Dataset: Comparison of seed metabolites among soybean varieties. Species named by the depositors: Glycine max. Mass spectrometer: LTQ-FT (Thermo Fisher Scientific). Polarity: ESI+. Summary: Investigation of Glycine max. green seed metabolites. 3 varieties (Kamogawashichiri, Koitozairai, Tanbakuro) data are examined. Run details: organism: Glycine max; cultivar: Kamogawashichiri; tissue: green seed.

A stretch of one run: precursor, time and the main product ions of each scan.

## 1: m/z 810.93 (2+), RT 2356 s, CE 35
666.15 : 21
680.08 : 49
681.21 : 10
722.73 : 14
727.77 : 6
736.65 : 100
737.59 : 15
788.09 : 15
793.34 : 7
794.30 : 4
994.59 : 5
1065.58 : 8
1066.56 : 3
1164.64 : 19
1165.67 : 11
1166.62 : 4
1221.56 : 7
1222.65 : 6

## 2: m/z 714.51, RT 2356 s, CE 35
516.62 : 1
534.48 : 5
573.52 : 100
574.58 : 38
600.71 : 5
601.65 : 5
694.57 : 2
695.70 : 4
696.49 : 22
697.44 : 1

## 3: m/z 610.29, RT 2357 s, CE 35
174.12 : 3
195.16 : 14
224.22 : 3
236.10 : 8
365.23 : 14
366.28 : 4
368.26 : 13
395.35 : 3
396.36 : 5
397.33 : 98
398.33 : 27
436.19 : 10
448.28 : 100
449.31 : 25
450.37 : 3
577.36 : 22
578.31 : 9
592.39 : 3

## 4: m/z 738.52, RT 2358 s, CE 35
597.48 : 100
598.56 : 29

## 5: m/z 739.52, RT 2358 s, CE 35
597.54 : 100
598.51 : 38
599.50 : 7

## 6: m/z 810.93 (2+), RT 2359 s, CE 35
666.13 : 35
667.06 : 7
679.83 : 68
680.56 : 62
722.63 : 21
728.15 : 9
736.35 : 100
737.12 : 85
738.05 : 11
788.16 : 27
793.54 : 13
994.48 : 7
1065.52 : 14
1066.59 : 10
1164.59 : 35
1165.65 : 26
1221.65 : 17
1222.67 : 12

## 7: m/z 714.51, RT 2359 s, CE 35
534.34 : 2
571.58 : 1
573.46 : 100
574.54 : 39
599.82 : 1
600.65 : 3
601.48 : 7
602.36 : 1
696.32 : 26

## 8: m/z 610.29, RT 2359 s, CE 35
195.15 : 13
236.27 : 9
365.13 : 13
366.33 : 5
368.33 : 13
395.32 : 3
396.64 : 14
397.36 : 93
398.34 : 18
434.32 : 3
436.25 : 14
437.29 : 3
448.28 : 100
449.35 : 23
450.41 : 4
577.34 : 20
578.32 : 9
592.35 : 3

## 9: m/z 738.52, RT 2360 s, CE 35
597.46 : 100
598.45 : 27

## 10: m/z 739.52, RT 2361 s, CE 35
597.54 : 100
598.53 : 42
599.54 : 8

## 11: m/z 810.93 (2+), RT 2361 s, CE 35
665.93 : 14
666.77 : 8
679.88 : 30
680.56 : 36
681.38 : 6
722.65 : 14
736.65 : 100
737.63 : 21
788.12 : 19
793.69 : 10
994.54 : 5
1065.54 : 10
1066.61 : 5
1164.63 : 19
1165.59 : 14
1166.66 : 6
1221.66 : 10
1222.72 : 6

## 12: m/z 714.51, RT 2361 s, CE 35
534.24 : 3
573.52 : 100
574.60 : 33
600.58 : 5
601.63 : 5
602.74 : 2
694.60 : 1
695.89 : 7
696.56 : 15
697.50 : 2

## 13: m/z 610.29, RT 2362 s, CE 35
195.16 : 15
236.25 : 8
365.20 : 12
366.36 : 4
368.28 : 9
395.29 : 4
396.62 : 10
397.32 : 92
398.32 : 25
399.32 : 4
434.14 : 4
436.32 : 11
448.24 : 100
449.26 : 20
450.40 : 4
577.30 : 25
578.32 : 7
592.45 : 3

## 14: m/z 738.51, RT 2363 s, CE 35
597.52 : 100
598.49 : 31

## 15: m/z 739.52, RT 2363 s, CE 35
597.56 : 100
598.48 : 36
599.48 : 6

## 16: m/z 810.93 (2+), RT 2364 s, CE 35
665.86 : 19
666.59 : 14
680.13 : 100
681.04 : 17
722.72 : 25
727.67 : 10
736.40 : 93
737.15 : 82
738.01 : 9
788.24 : 27
793.76 : 14
994.54 : 8
1065.53 : 11
1066.57 : 8
1164.64 : 30
1165.56 : 18
1221.65 : 15
1222.71 : 11

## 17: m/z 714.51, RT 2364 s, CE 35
534.66 : 2
573.43 : 100
574.53 : 38
600.73 : 7
601.66 : 5
602.67 : 1
694.70 : 2
696.39 : 23
697.51 : 1

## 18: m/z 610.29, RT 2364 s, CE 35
174.15 : 5
195.13 : 14
236.29 : 8
365.24 : 12
366.32 : 5
368.32 : 10
380.12 : 3
395.17 : 5
396.49 : 7
397.35 : 98
398.36 : 19
399.36 : 3
436.31 : 16
448.29 : 100
449.39 : 24
450.31 : 4
577.37 : 24
578.44 : 8

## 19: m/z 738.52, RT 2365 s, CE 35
597.48 : 100
598.47 : 29

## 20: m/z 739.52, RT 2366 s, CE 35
597.46 : 100
598.49 : 40
599.56 : 6

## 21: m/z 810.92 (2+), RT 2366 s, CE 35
666.11 : 27
679.82 : 60
680.59 : 51
681.61 : 8
722.38 : 13
723.09 : 16
727.68 : 8
736.39 : 100
737.05 : 98
738.11 : 9
788.17 : 31
789.18 : 8
793.53 : 15
1065.46 : 14
1164.63 : 35
1165.60 : 19
1221.64 : 17
1222.61 : 10

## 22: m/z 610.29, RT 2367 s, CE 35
174.19 : 3
195.14 : 15
236.21 : 8
365.32 : 11
366.33 : 5
368.27 : 11
380.32 : 3
395.35 : 3
397.21 : 100
398.21 : 23
434.31 : 3
436.15 : 12
448.28 : 92
449.28 : 24
450.36 : 4
577.37 : 23
578.34 : 9
592.36 : 3

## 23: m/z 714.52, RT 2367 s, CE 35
534.56 : 4
573.47 : 100
574.57 : 36
599.41 : 1
600.45 : 4
601.52 : 3
602.63 : 2
695.24 : 2
696.37 : 17

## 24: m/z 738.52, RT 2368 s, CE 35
597.51 : 100
598.51 : 28

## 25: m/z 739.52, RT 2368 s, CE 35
597.51 : 100
598.50 : 40
599.51 : 8

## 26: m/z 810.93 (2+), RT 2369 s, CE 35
308.29 : 4
665.83 : 14
666.63 : 13
680.04 : 50
681.08 : 15
722.68 : 18
727.67 : 6
736.65 : 100
737.60 : 21
788.14 : 19
793.14 : 7
994.49 : 4
1065.46 : 9
1066.57 : 4
1164.55 : 16
1165.60 : 12
1221.67 : 9
1222.64 : 4

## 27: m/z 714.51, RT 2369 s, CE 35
534.29 : 3
552.68 : 1
573.43 : 100
574.50 : 32
575.16 : 1
599.66 : 1
600.56 : 6
601.57 : 4
602.56 : 2
695.03 : 2
696.50 : 18

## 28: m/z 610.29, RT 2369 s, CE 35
195.08 : 18
236.24 : 7
365.26 : 13
366.21 : 5
368.29 : 9
395.37 : 4
396.48 : 8
397.35 : 100
398.35 : 26
399.34 : 4
434.30 : 3
436.25 : 12
448.28 : 98
449.32 : 27
450.28 : 3
577.34 : 24
578.37 : 9
592.30 : 3

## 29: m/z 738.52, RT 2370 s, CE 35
597.48 : 100
598.48 : 31

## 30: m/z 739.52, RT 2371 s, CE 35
597.48 : 100
598.51 : 38
599.53 : 8

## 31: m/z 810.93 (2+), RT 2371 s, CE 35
665.77 : 16
666.60 : 19
680.10 : 99
681.01 : 14
722.45 : 17
723.14 : 12
727.70 : 11
736.37 : 100
737.10 : 96
738.07 : 10
788.16 : 27
793.59 : 13
1065.56 : 16
1066.59 : 9
1164.59 : 31
1165.62 : 19
1221.74 : 13
1222.69 : 12

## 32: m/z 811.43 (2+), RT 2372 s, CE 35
665.94 : 8
666.62 : 9
680.12 : 56
681.18 : 12
722.65 : 12
727.87 : 7
736.63 : 100
737.60 : 18
787.89 : 11
788.53 : 12
793.20 : 10
994.51 : 5
1065.53 : 9
1164.62 : 18
1165.61 : 11
1166.67 : 5
1221.65 : 8
1222.70 : 5

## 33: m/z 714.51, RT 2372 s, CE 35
534.45 : 3
573.51 : 100
574.62 : 36
583.42 : 1
600.45 : 4
601.55 : 5
602.75 : 2
694.68 : 1
695.77 : 2
696.44 : 20

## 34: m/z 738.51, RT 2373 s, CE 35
597.52 : 100
598.49 : 27

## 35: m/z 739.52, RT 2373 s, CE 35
597.51 : 100
598.51 : 41
599.53 : 6

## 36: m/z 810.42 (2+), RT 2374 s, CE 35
665.97 : 27
666.74 : 14
679.85 : 64
680.57 : 62
722.67 : 35
723.59 : 11
727.84 : 10
736.39 : 100
737.10 : 100
788.21 : 28
792.78 : 10
793.62 : 11
994.58 : 9
1065.56 : 20
1164.57 : 35
1165.66 : 22
1221.59 : 14
1222.61 : 9

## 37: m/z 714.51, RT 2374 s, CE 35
534.54 : 3
571.92 : 2
573.46 : 100
574.55 : 43
600.51 : 4
601.50 : 5
602.46 : 2
694.46 : 2
695.52 : 2
696.53 : 20

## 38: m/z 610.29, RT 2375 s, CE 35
195.09 : 14
236.20 : 8
365.22 : 13
366.23 : 3
368.21 : 7
396.53 : 11
397.31 : 88
398.33 : 26
399.37 : 5
413.36 : 5
434.30 : 4
436.28 : 14
448.28 : 100
449.34 : 23
450.32 : 6
577.32 : 20
578.52 : 5
591.41 : 4

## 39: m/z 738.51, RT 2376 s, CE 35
597.52 : 100
598.52 : 30

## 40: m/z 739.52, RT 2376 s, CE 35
597.52 : 100
598.46 : 40
599.52 : 5

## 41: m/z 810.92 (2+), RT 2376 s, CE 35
666.10 : 18
667.15 : 5
680.14 : 62
681.14 : 16
722.64 : 20
727.78 : 7
736.62 : 100
737.51 : 19
788.19 : 27
793.82 : 9
994.56 : 5
1065.51 : 7
1066.54 : 6
1164.54 : 20
1165.62 : 14
1166.61 : 4
1221.65 : 11
1222.64 : 5

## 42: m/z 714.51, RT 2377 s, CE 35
534.50 : 2
573.49 : 100
574.50 : 35
600.43 : 3
601.50 : 5
602.34 : 2
696.32 : 20
697.49 : 1

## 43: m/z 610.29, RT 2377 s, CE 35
174.21 : 3
195.13 : 14
236.17 : 8
365.23 : 12
366.27 : 5
368.36 : 9
395.24 : 4
397.23 : 99
398.29 : 22
399.39 : 4
436.33 : 11
437.37 : 4
448.24 : 100
449.27 : 23
450.29 : 4
577.35 : 22
578.29 : 8
591.42 : 3

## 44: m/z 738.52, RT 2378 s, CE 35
597.52 : 100
598.47 : 35

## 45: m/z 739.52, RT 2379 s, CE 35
597.47 : 100
598.49 : 44
599.56 : 7

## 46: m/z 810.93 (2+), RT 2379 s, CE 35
666.14 : 18
667.19 : 6
680.13 : 68
681.13 : 14
722.67 : 14
723.61 : 5
727.65 : 5
736.62 : 100
737.57 : 21
788.17 : 14
793.66 : 6
994.50 : 4
1065.48 : 9
1164.68 : 23
1165.64 : 12
1166.60 : 6
1221.67 : 7
1222.59 : 7

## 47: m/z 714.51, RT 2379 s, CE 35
534.38 : 1
573.52 : 100
574.61 : 33
600.55 : 5
601.55 : 7
602.51 : 1
695.66 : 2
696.46 : 17

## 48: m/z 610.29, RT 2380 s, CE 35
195.11 : 15
236.25 : 8
365.29 : 13
366.30 : 5
368.35 : 10
369.36 : 3
395.34 : 4
396.41 : 9
397.28 : 91
398.29 : 25
399.31 : 5
436.18 : 12
448.22 : 100
449.24 : 22
450.27 : 4
577.31 : 24
578.27 : 9
592.32 : 3

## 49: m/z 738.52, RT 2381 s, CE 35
597.46 : 100
598.46 : 28

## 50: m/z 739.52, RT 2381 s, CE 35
597.54 : 100
598.50 : 41
599.58 : 8

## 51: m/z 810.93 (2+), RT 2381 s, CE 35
665.88 : 14
666.59 : 12
680.14 : 87
681.08 : 16
722.39 : 10
723.16 : 17
728.56 : 9
736.39 : 89
737.11 : 100
738.14 : 8
788.17 : 23
789.19 : 9
793.70 : 12
1065.60 : 14
1164.56 : 28
1165.62 : 19
1166.67 : 7
1221.71 : 14

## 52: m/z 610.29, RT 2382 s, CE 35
174.16 : 3
195.12 : 16
236.17 : 8
365.21 : 15
366.27 : 6
368.24 : 12
395.22 : 5
397.27 : 97
398.35 : 24
404.41 : 4
436.20 : 16
448.26 : 100
449.31 : 22
450.34 : 5
577.37 : 23
578.43 : 9
591.45 : 3
592.52 : 5

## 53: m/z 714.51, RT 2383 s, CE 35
534.35 : 2
571.56 : 1
573.48 : 100
574.52 : 39
600.47 : 7
601.53 : 5
602.75 : 3
695.72 : 2
696.45 : 15

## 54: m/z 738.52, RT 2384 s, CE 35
597.49 : 100
598.48 : 32

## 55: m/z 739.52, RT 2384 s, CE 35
597.47 : 100
598.48 : 41
599.50 : 8

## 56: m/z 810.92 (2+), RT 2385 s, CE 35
665.90 : 21
666.56 : 19
680.11 : 97
681.07 : 19
722.43 : 22
723.11 : 15
727.76 : 10
736.39 : 100
737.06 : 99
738.04 : 10
788.14 : 24
793.23 : 12
1065.51 : 14
1066.53 : 12
1164.62 : 34
1165.60 : 19
1221.59 : 15
1222.72 : 11

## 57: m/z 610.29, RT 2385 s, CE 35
174.19 : 3
195.06 : 16
224.20 : 3
236.21 : 6
365.23 : 14
366.29 : 5
368.24 : 10
369.29 : 3
397.25 : 100
398.32 : 24
436.21 : 10
437.25 : 3
448.29 : 97
449.31 : 22
450.33 : 4
577.33 : 23
578.39 : 9
592.43 : 3

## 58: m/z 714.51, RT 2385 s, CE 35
534.57 : 3
571.55 : 1
573.49 : 100
574.57 : 36
600.66 : 7
601.55 : 7
602.49 : 2
695.77 : 3
696.39 : 10

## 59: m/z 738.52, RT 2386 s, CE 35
597.52 : 100
598.50 : 30

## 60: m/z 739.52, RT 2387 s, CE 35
597.54 : 100
598.49 : 40
599.58 : 7

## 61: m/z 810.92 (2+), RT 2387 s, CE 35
665.92 : 9
666.59 : 6
679.85 : 33
680.55 : 31
722.71 : 16
727.91 : 8
736.61 : 100
737.59 : 17
788.20 : 15
789.18 : 4
793.15 : 7
794.06 : 4
1065.50 : 7
1066.51 : 5
1164.62 : 19
1165.59 : 10
1221.64 : 10
1222.62 : 6

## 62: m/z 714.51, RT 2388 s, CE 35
534.61 : 4
573.48 : 100
574.53 : 37
600.61 : 5
601.61 : 6
602.49 : 1
695.51 : 1
696.49 : 11

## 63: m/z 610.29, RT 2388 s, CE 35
174.12 : 3
195.09 : 17
224.28 : 3
236.21 : 9
365.38 : 12
366.37 : 5
368.16 : 12
395.29 : 3
397.24 : 100
398.29 : 30
399.39 : 3
436.39 : 15
448.24 : 100
449.32 : 27
577.34 : 24
578.35 : 7
591.34 : 3
592.25 : 4

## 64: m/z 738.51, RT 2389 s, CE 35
597.53 : 100
598.56 : 34

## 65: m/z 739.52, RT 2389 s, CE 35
597.50 : 100
598.47 : 47
599.54 : 8

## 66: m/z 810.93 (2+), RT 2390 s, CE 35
666.05 : 14
666.95 : 6
680.11 : 61
680.93 : 5
722.49 : 10
723.13 : 9
736.64 : 100
737.48 : 20
788.22 : 21
789.16 : 6
793.23 : 7
794.18 : 7
994.46 : 6
1065.52 : 8
1164.60 : 23
1165.54 : 9
1221.61 : 8
1222.70 : 6

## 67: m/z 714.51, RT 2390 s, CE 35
534.54 : 3
571.37 : 1
573.45 : 100
574.47 : 42
599.88 : 2
600.76 : 6
601.69 : 6
602.70 : 3
679.41 : 1
694.42 : 2
695.54 : 3
696.44 : 16
697.46 : 1

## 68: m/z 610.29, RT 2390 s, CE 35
195.20 : 14
236.21 : 10
365.31 : 14
366.36 : 5
368.19 : 12
395.25 : 5
397.23 : 100
398.26 : 29
399.31 : 4
434.24 : 3
436.21 : 11
437.18 : 4
448.33 : 92
449.32 : 22
450.25 : 3
577.33 : 26
578.41 : 8
592.39 : 4

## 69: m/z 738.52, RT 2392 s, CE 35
597.47 : 100
598.48 : 32

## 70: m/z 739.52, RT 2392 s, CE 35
597.49 : 100
598.47 : 42
599.43 : 8

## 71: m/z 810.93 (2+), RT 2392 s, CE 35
666.17 : 30
680.05 : 100
681.04 : 19
722.44 : 16
723.26 : 10
727.69 : 9
736.35 : 91
737.07 : 68
738.06 : 9
788.17 : 24
789.33 : 8
793.26 : 12
1065.67 : 9
1164.56 : 29
1165.55 : 16
1166.63 : 9
1221.62 : 15
1222.69 : 11

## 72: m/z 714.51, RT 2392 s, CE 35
534.28 : 4
573.49 : 100
574.60 : 39
600.58 : 5
601.45 : 4
602.47 : 1
694.34 : 1
696.37 : 14
697.57 : 2

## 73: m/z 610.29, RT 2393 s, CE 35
174.22 : 3
195.22 : 14
236.19 : 8
365.25 : 13
366.22 : 6
368.20 : 8
369.30 : 4
397.20 : 100
398.29 : 27
399.32 : 3
434.21 : 3
436.33 : 11
448.28 : 83
449.27 : 23
450.35 : 4
577.21 : 23
578.29 : 7
592.24 : 4

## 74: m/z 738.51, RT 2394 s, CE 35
597.52 : 100
598.55 : 29
